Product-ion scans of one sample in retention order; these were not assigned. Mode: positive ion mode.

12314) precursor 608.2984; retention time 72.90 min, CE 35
m/e: 533.3226 421.2120 403.2766
INTENSITY: 0.027 0.020 1.000

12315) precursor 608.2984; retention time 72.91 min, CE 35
m/e: 533.3858 421.1170 404.2761 403.3076
INTENSITY: 0.024 0.033 0.232 1.000

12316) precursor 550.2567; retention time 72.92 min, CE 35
m/e: 533.2888 532.3962 524.4416 520.2853 476.3683 475.3597 422.1411 421.1420 404.3718 403.3038
INTENSITY: 0.042 0.040 0.028 0.043 0.057 0.063 0.041 0.151 0.671 1.000

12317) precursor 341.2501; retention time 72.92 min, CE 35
m/e: 323.2596 305.2583 282.2933 231.1284 217.1788 147.0172 135.1174 121.0295
INTENSITY: 1.000 0.032 0.023 0.025 0.024 0.021 0.040 0.030

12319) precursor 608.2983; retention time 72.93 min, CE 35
m/e: 421.1271 404.3369 403.3010
INTENSITY: 0.046 0.216 1.000

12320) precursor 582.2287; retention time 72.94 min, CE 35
m/e: 564.4051 563.5662 507.2410 453.1512 435.2653 350.1331 211.0948
INTENSITY: 0.080 0.066 0.222 1.000 0.546 0.030 0.026

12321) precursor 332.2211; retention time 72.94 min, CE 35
m/e: 315.2704 314.1731 291.1438 290.1894 286.2660 102.0280
INTENSITY: 0.021 0.121 0.037 0.026 0.040 1.000

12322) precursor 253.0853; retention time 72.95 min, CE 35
m/e: 239.0665 238.1405 237.1806 226.1425 168.1734 152.9273 152.0508 150.9934 130.0828 129.0171
INTENSITY: 0.337 0.077 0.134 0.117 0.071 0.175 1.000 0.981 0.202 0.150

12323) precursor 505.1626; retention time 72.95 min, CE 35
m/e: 487.4603 486.3465 477.3808 475.3188 459.3390 447.4498 445.3189 440.4505 435.2918 253.2309
INTENSITY: 1.000 0.881 0.237 0.318 0.226 0.189 0.190 0.277 0.207 0.205

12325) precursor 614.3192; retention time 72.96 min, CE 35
m/e: 596.4869 595.6187 578.6404 568.3113 564.2570 550.0701 485.5396 460.4347 382.3116 367.4428
INTENSITY: 0.381 1.000 0.129 0.247 0.125 0.129 0.163 0.126 0.145 0.190

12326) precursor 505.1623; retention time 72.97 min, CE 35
m/e: 496.6537 495.7427 487.3761 459.2069 458.2254 445.3089 440.4611 431.3775 325.1415 252.9973
INTENSITY: 0.396 0.275 0.916 0.295 0.254 0.325 0.479 0.608 0.226 1.000

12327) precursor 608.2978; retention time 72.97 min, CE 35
m/e: 421.1326 404.2858 403.2750
INTENSITY: 0.037 0.214 1.000

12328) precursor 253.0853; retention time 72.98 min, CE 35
m/e: 240.1642 239.1157 237.1726 226.1153 198.1544 169.9845 153.0302 152.0439 150.9759 130.0867
INTENSITY: 0.079 0.242 0.131 0.102 0.071 0.059 0.169 1.000 0.840 0.085

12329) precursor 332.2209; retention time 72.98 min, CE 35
m/e: 315.2053 314.3386 291.1311 101.9003
INTENSITY: 0.027 0.045 0.025 1.000

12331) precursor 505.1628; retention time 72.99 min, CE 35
m/e: 488.3858 487.2488 486.2773 462.3995 460.4707 431.3857 376.1615 301.2617 283.1389 253.1543
INTENSITY: 0.141 1.000 0.521 0.142 0.135 0.375 0.149 0.150 0.164 0.877

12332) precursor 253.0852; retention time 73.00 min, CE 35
m/e: 240.0515 239.0539 226.0097 198.1383 182.9008 152.9565 151.9944 151.0147 130.0493 129.0240
INTENSITY: 0.057 0.238 0.119 0.091 0.050 0.123 1.000 0.688 0.086 0.062

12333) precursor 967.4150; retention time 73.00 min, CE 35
m/e: 949.7386 948.4832 934.7779 894.4892 891.5735 837.4901 811.7398 804.0916 587.6561 449.3430
INTENSITY: 0.925 0.596 0.319 0.478 0.308 1.000 0.493 0.535 0.385 0.505

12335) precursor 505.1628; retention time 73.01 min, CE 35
m/e: 488.3846 477.9562 460.8166 449.8905 447.4094 432.8148 429.3234 410.3975 362.2597 253.1802
INTENSITY: 1.000 0.346 0.385 0.239 0.410 0.412 0.298 0.398 0.261 0.652

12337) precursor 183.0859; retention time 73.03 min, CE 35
m/e: 167.9621 165.0700 155.1195 147.0797 142.0116 139.0484 129.0081 111.0199
INTENSITY: 0.024 1.000 0.135 0.565 0.121 0.055 0.101 0.067

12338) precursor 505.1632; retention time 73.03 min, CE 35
m/e: 488.3007 487.5263 486.5391 470.2747 459.7493 410.0267 380.6668 379.8416 254.1357 253.1473
INTENSITY: 0.920 0.487 0.379 0.337 0.434 0.486 0.396 0.395 0.775 1.000

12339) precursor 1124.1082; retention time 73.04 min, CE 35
m/e: 1106.4121 1088.1206 1034.5178 991.5181 990.9039 929.6246 907.1956 879.2878 832.9501 665.4240
INTENSITY: 0.450 1.000 0.845 0.507 0.882 0.562 0.547 0.650 0.708 0.849

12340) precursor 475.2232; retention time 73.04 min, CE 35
m/e: 457.4356 429.2708 274.9866 233.1195 215.0956 187.0610 170.0473
INTENSITY: 0.038 0.036 0.030 1.000 0.028 0.111 0.048

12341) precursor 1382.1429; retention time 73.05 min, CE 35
m/e: 1352.8162 1309.0468 1244.1793 1171.0966 1124.2480 1118.6091 610.2274 515.3135
INTENSITY: 0.399 0.410 0.716 0.943 0.104 1.000 0.172 0.502

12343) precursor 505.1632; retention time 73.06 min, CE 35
m/e: 488.4300 487.4658 470.4246 460.2554 442.8707 404.2956 380.1988 273.2995 254.1462 253.0115
INTENSITY: 0.790 0.556 0.299 0.308 0.283 0.251 0.341 0.240 0.964 1.000

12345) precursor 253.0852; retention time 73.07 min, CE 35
m/e: 238.1176 224.9832 211.2268 197.0590 179.1302 167.2068 164.8154 152.0081 151.0118 129.0257
INTENSITY: 0.153 0.055 0.042 0.034 0.061 0.029 0.025 0.068 1.000 0.088

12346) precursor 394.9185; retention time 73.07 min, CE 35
m/e: 377.3297 376.3959 359.2629 354.1714 353.1293 351.3746 349.2589 337.1693 334.1340 154.9250
INTENSITY: 1.000 0.334 0.043 0.323 0.338 0.034 0.042 0.050 0.041 0.045

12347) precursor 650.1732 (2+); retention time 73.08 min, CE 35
m/e: 524.3663 523.7512 398.0704 271.1170
INTENSITY: 1.000 0.020 0.074 0.041

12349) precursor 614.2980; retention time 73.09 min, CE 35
m/e: 605.4649 604.5109 596.3003 595.2199 581.6597 553.4094 437.1475 362.0256 354.3143 253.0584
INTENSITY: 0.404 0.219 1.000 0.546 0.203 0.270 0.209 0.188 0.196 0.267

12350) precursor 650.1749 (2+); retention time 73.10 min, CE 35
m/e: 604.1772 524.2119 398.0043
INTENSITY: 0.023 1.000 0.153

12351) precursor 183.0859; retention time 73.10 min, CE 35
m/e: 165.1300 155.0347 154.1598 153.1192 141.9562 138.9408 114.9272 110.9993 105.1260 97.0365
INTENSITY: 0.891 1.000 0.111 0.377 0.705 0.300 0.068 0.122 0.180 0.138

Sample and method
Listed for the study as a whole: Petroselinum crispum, blank sample
MS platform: LTQ-FT (Thermo Fisher Scientific)
Sample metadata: treatment: cultivation shelf grown; cultivar: Paramount; tissue: root; organism: Petroselinum crispum
Data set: LC-MS analysis of parsley
